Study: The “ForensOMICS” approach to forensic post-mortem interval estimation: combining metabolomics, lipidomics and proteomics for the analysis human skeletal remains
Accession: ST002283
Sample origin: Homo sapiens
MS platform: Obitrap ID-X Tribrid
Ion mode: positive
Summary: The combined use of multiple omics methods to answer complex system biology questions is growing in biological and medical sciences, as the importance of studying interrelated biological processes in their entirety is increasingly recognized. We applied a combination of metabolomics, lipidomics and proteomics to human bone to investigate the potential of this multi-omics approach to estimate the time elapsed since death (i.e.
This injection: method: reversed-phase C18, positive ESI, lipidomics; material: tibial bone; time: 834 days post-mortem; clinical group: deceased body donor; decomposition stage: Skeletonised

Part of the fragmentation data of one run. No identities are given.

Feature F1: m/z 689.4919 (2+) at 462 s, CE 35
  122.3643 | 11
  133.0858 | 100
  133.7282 | 13
  134.0890 | 19
  144.7821 | 14
  147.3302 | 17
  147.3406 | 20
  147.3505 | 29
  147.3605 | 58
  147.3702 | 29
  147.3792 | 20
  161.4282 | 13
  173.4585 | 99
  177.1119 | 35
  199.1246 | 19
  218.5130 | 17
  221.1386 | 28
  264.5237 | 14
  314.5560 | 15
  505.3134 | 20
  644.4547 | 30
  645.4605 | 27
  691.4550 | 15
  691.5200 | 19

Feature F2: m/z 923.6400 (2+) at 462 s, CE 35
  149.5615 | 7
  165.8103 | 8
  173.4613 | 100
  177.1122 | 13
  182.4223 | 8
  201.1741 | 8
  211.1707 | 9
  281.1511 | 7
  313.5648 | 9
  384.0029 | 11
  389.4124 | 10
  991.4509 | 11
  1410.0216 | 10
  1430.9426 | 10
  1559.6428 | 11
  1766.6438 | 10

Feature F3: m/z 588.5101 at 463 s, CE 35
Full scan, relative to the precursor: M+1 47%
  89.0596 | 1
  98.0923 | 1
  105.9219 | 1
  109.8856 | 1
  288.7333 | 1
  387.9593 | 1
  388.3570 | 1
  570.4995 | 1
  570.5780 | 1
  588.5103 | 100

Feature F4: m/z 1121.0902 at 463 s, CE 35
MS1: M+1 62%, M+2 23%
  252.2685 | 10
  253.2723 | 3
  264.2687 | 100
  265.2720 | 34
  282.2791 | 11
  283.2829 | 5
  304.7653 | 2
  502.4986 | 6
  503.5026 | 5
  520.5093 | 53
  521.5128 | 53
  619.9951 | 2
  661.0115 | 2

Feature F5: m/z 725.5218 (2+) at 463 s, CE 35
  131.0701 | 9
  133.0858 | 100
  173.4618 | 72
  175.0961 | 11
  177.1120 | 45
  199.1252 | 6
  221.1382 | 21
  243.1520 | 8
  265.1646 | 6
  283.1758 | 12
  341.3417 | 16
  385.3677 | 14
  427.8802 | 6
  459.3004 | 6
  568.2806 | 6
  624.3888 | 8
  717.0050 | 9
  717.5102 | 13
  725.5184 | 19
  784.4838 | 7
  811.4838 | 7
  828.5200 | 8
  872.5391 | 9
  916.5663 | 6
  949.7307 | 7
  960.5951 | 7
  961.6077 | 7
  1036.7737 | 7
  1048.6467 | 7
  1080.7922 | 11
  1092.6744 | 7
  1123.7589 | 6
  1142.5328 | 6
  1168.8517 | 13
  1213.8671 | 10
  1256.9070 | 11

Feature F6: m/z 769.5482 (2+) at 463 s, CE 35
  131.0701 | 8
  133.0858 | 100
  134.0890 | 9
  147.3482 | 9
  147.3587 | 22
  147.3680 | 10
  147.3781 | 10
  173.4573 | 31
  173.4667 | 15
  175.0965 | 10
  177.1120 | 50
  199.1252 | 11
  221.1383 | 26
  232.9087 | 8
  243.1513 | 7
  283.1750 | 7
  309.1913 | 9
  341.3424 | 12
  353.2184 | 12
  377.8076 | 7
  385.3676 | 10
  397.2436 | 8
  616.4152 | 7
  761.0349 | 8
  761.5345 | 7
  769.5459 | 21
  874.3796 | 8
  916.5691 | 10
  960.5967 | 10
  1049.6588 | 8
  1106.8315 | 9
  1136.6942 | 7
  1180.7212 | 11
  1256.8970 | 8
  1257.9071 | 8
  1300.9257 | 13

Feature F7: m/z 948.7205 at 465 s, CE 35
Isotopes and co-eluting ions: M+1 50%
  104.0306 | 26
  117.0908 | 37
  133.0860 | 100
  153.8195 | 36
  177.1121 | 70
  227.9283 | 39
  377.7953 | 52
  663.2267 | 62
  932.6989 | 77

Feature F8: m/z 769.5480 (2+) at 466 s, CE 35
  131.0703 | 9
  133.0858 | 78
  136.5315 | 6
  149.1301 | 6
  160.1950 | 6
  168.0274 | 6
  168.4379 | 6
  173.4622 | 100
  175.0241 | 7
  177.1122 | 41
  221.1385 | 11
  226.9693 | 7
  229.6517 | 14
  232.4630 | 7
  251.7956 | 8
  274.5485 | 6
  328.2068 | 7
  341.3419 | 15
  352.3241 | 6
  378.3618 | 7
  400.5468 | 7
  536.6166 | 9
  581.6677 | 8
  682.8007 | 7
  724.3399 | 8
  769.5468 | 30
  916.5715 | 9
  1168.8560 | 9

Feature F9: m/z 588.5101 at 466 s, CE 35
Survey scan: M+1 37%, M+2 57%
  76.8768 | 1
  89.0595 | 1
  221.1767 | 1
  539.1799 | 1
  570.4989 | 2
  588.5104 | 100

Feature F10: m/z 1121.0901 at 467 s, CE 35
  195.1428 | 2
  236.2382 | 3
  252.2690 | 6
  264.2687 | 100
  282.2791 | 12
  345.3031 | 2
  490.4977 | 3
  502.4993 | 5
  520.5091 | 81
  814.0477 | 2

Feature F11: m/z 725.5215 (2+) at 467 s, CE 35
  129.6004 | 14
  133.0858 | 54
  136.9845 | 11
  144.9134 | 11
  147.3320 | 13
  147.3413 | 14
  147.3508 | 19
  147.3600 | 40
  147.3715 | 13
  147.3801 | 18
  149.3723 | 12
  154.0170 | 12
  173.4628 | 100
  177.1129 | 26
  179.6310 | 14
  185.9018 | 15
  201.4963 | 15
  220.8097 | 16
  221.1377 | 16
  236.5814 | 16
  262.9674 | 14
  294.1318 | 15
  440.7411 | 18
  742.2494 | 17
  803.8704 | 16
  899.3549 | 16
  1295.3091 | 18
  1396.9891 | 18

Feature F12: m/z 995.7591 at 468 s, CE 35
  127.8268 | 64
  144.0394 | 80
  148.1897 | 69
  161.8915 | 78
  245.9893 | 69
  276.1163 | 99
  285.0723 | 94
  457.2734 | 81
  516.6813 | 99
  655.1013 | 100
  668.5617 | 93

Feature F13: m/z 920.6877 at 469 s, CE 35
  98.0932 | 39
  98.8561 | 43
  133.0860 | 76
  162.0291 | 74
  177.8633 | 83
  179.8522 | 79
  223.7691 | 68
  282.8877 | 71
  305.8565 | 89
  306.7599 | 78
  329.7739 | 70
  495.8903 | 81
  687.2032 | 100

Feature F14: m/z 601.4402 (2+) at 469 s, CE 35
  116.8507 | 6
  129.0963 | 6
  133.0858 | 100
  134.0896 | 16
  145.7430 | 7
  156.3125 | 7
  173.4562 | 48
  173.4658 | 40
  177.1122 | 41
  212.3591 | 8
  221.1390 | 13
  221.6405 | 15
  243.1510 | 14
  248.6620 | 8
  265.1639 | 14
  276.2883 | 8
  276.6656 | 8
  309.1918 | 10
  311.9321 | 11
  314.3131 | 11
  353.2174 | 10
  416.2577 | 9
  417.2576 | 13
  418.4426 | 9
  585.4470 | 19

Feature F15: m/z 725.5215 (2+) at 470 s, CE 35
  131.0702 | 11
  133.0858 | 100
  134.4200 | 6
  161.9315 | 6
  173.4582 | 88
  173.4676 | 17
  177.1120 | 45
  192.9917 | 7
  215.0305 | 7
  218.0025 | 8
  221.1386 | 30
  265.1644 | 9
  281.9101 | 7
  282.0497 | 8
  284.8321 | 7
  288.4164 | 8
  309.1917 | 11
  311.2906 | 8
  318.7634 | 8
  335.7435 | 8
  341.3420 | 20
  353.2175 | 15
  354.2370 | 9
  383.3308 | 13
  384.3347 | 21
  385.3675 | 16
  417.2885 | 10
  446.9024 | 9
  641.5951 | 8
  725.5215 | 22
  873.5372 | 11
  884.9771 | 8
  916.5688 | 9
  998.8506 | 10
  1037.7778 | 11
  1213.8728 | 12

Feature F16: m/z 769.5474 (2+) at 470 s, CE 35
  131.0704 | 8
  133.0858 | 100
  173.4592 | 73
  173.4682 | 14
  175.0963 | 7
  177.1121 | 54
  199.1251 | 11
  207.6389 | 8
  219.1223 | 8
  221.1378 | 38
  221.6399 | 13
  265.1650 | 8
  267.5075 | 8
  279.1880 | 8
  297.3157 | 10
  309.1905 | 11
  341.3413 | 15
  353.2168 | 8
  360.0529 | 8
  385.3693 | 12
  397.2420 | 10
  409.5787 | 9
  418.8609 | 9
  674.1046 | 10
  704.0786 | 10
  738.4202 | 7
  761.0320 | 11
  769.5462 | 22
  872.5470 | 11
  880.2618 | 8
  939.7068 | 9
  960.5932 | 10
  961.5971 | 10
  1212.8621 | 13
  1301.9398 | 12
  1344.9761 | 10

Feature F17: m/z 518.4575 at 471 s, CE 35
  89.0596 | 100
  133.0859 | 96
  133.8804 | 37
  151.0962 | 55
  192.0435 | 40
  203.2474 | 34
  258.8867 | 40
  367.4540 | 38
  407.4689 | 38
  480.4053 | 37

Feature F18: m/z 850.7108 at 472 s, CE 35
  89.0596 | 82
  102.1377 | 43
  105.0871 | 41
  122.1439 | 65
  186.0581 | 100
  188.0542 | 88
  247.8200 | 71
  834.7346 | 75
  850.7021 | 83

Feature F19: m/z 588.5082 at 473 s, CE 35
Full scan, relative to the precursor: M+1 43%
  120.0806 | 100
  121.0839 | 30
  166.0861 | 83
  167.0895 | 28
  247.0569 | 8
  262.1456 | 8
  282.2049 | 7
  528.4238 | 7
  532.6148 | 7
  571.4933 | 53
  583.8231 | 8

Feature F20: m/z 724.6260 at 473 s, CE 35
  87.0446 | 10
  89.0603 | 19
  107.9115 | 7
  133.0866 | 9
  247.7848 | 7
  327.0805 | 9
  367.3400 | 31
  383.1436 | 6
  383.3348 | 100
  440.2112 | 18
  495.2724 | 9
  496.2740 | 29
  497.2786 | 19
  499.0027 | 8
  553.3359 | 12
  607.3973 | 8
  608.3963 | 11
  609.4032 | 21
  664.4641 | 23
  665.4668 | 37
  724.6334 | 12

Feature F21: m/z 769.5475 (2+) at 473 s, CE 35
  131.0703 | 10
  133.0858 | 100
  152.3785 | 6
  163.5939 | 7
  173.4599 | 83
  175.1597 | 6
  177.1123 | 41
  199.1261 | 9
  212.7104 | 7
  221.1386 | 19
  251.6652 | 9
  309.1910 | 11
  341.3420 | 14
  353.2163 | 13
  385.3674 | 10
  462.0887 | 8
  660.1437 | 9
  694.8529 | 9
  761.0298 | 11
  761.1638 | 9
  761.5394 | 11
  769.5427 | 17
  854.5456 | 12
  1048.6449 | 10
  1212.8713 | 14
  1256.8948 | 11
  1257.9097 | 13
  1344.9462 | 12
  1345.9604 | 11
  1361.8898 | 10

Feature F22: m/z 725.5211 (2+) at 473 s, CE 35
  130.8438 | 3
  133.0858 | 27
  134.0896 | 7
  136.7560 | 4
  142.1815 | 4
  150.9012 | 5
  173.4582 | 53
  173.4674 | 8
  177.1121 | 11
  178.1160 | 4
  269.5952 | 5
  283.1750 | 6
  329.9737 | 5
  367.3369 | 9
  616.7199 | 6
  685.4359 | 100
  686.1540 | 6
  686.4391 | 71
  830.5308 | 5
  831.9327 | 5
  950.7437 | 5
  1040.7152 | 5

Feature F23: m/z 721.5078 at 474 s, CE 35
  107.0363 | 11
  107.8924 | 10
  144.1291 | 10
  184.0748 | 100
  184.8298 | 10
  194.8554 | 11
  307.9395 | 10
  409.3208 | 9
  436.7299 | 10
  451.5511 | 10
  626.5565 | 11
  721.5165 | 44

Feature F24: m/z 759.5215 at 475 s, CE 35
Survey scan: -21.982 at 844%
  97.0759 | 100
  162.9141 | 2
  174.9940 | 3
  184.0732 | 22
  278.1943 | 3
  484.7409 | 3
  552.6393 | 3
  604.5378 | 8
  635.0955 | 4

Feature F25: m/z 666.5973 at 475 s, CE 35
  89.0595 | 3
  105.0697 | 5
  133.0858 | 2
  251.0459 | 2
  252.0503 | 2
  253.0510 | 2
  327.0780 | 8
  328.0816 | 20
  329.0843 | 20
  330.0873 | 6
  383.1413 | 4
  384.1449 | 17
  385.1480 | 26
  386.1504 | 15
  439.2038 | 4
  440.2073 | 18
  441.2103 | 40
  442.2135 | 24
  495.2670 | 3
  496.2701 | 23
  497.2732 | 66
  498.2762 | 62
  552.3326 | 6
  553.3353 | 27
  554.3381 | 46
  562.5341 | 2
  608.3973 | 2
  609.3983 | 17
  610.4011 | 74
  666.5978 | 100

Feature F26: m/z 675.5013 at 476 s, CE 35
  89.0597 | 100
  108.8793 | 47
  133.0859 | 79
  180.8809 | 46
  223.8439 | 45
  270.8282 | 50
  380.9312 | 50
  395.3444 | 72
  436.2043 | 41
  493.7870 | 45
  621.0166 | 40
  643.2460 | 41

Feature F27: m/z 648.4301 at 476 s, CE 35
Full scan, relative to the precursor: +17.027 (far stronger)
  89.0596 | 100
  112.9943 | 91
  166.0333 | 91
  172.8869 | 90
  172.9995 | 90
  245.1510 | 85
  439.3829 | 87
  476.6684 | 92
  550.6376 | 91

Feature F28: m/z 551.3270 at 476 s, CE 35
  80.8683 | 62
  87.0380 | 54
  89.0598 | 99
  161.9157 | 65
  167.8356 | 64
  217.1430 | 58
  292.3331 | 55
  345.2210 | 64
  383.1122 | 62
  383.1410 | 100
  439.2030 | 77
  453.7995 | 55
  529.7538 | 73
  551.3214 | 100

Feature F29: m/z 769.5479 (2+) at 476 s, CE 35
  133.0858 | 100
  173.4570 | 31
  173.4665 | 15
  177.1122 | 45
  199.1249 | 13
  221.1384 | 29
  265.1642 | 11
  283.1749 | 10
  309.1915 | 6
  327.2010 | 7
  341.3424 | 14
  342.3456 | 6
  353.2181 | 7
  385.3684 | 13
  397.2434 | 8
  685.4357 | 42
  761.0269 | 7
  761.5361 | 15
  769.5471 | 17
  917.5656 | 6
  960.5943 | 8
  1004.6219 | 6
  1048.6469 | 7
  1092.6714 | 13
  1093.6742 | 6
  1124.8245 | 7
  1125.8273 | 6
  1168.8511 | 7
  1213.8851 | 6
  1256.9026 | 7
  1257.9000 | 12
  1300.9332 | 6
  1301.9445 | 6
  1345.9615 | 6
  1389.9714 | 6
  1475.9193 | 5

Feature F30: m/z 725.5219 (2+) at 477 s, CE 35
  133.0857 | 17
  134.0893 | 4
  142.2140 | 2
  147.3326 | 2
  147.3414 | 4
  147.3520 | 5
  147.3615 | 9
  147.3713 | 4
  147.3809 | 3
  161.6205 | 2
  173.4569 | 12
  173.4664 | 6
  177.1119 | 7
  211.4664 | 3
  221.1382 | 4
  284.1078 | 2
  331.5780 | 2
  341.3421 | 4
  407.9289 | 3
  433.9786 | 3
  491.6665 | 2
  685.4360 | 100
  686.4392 | 61
  694.3953 | 3
  727.0243 | 3
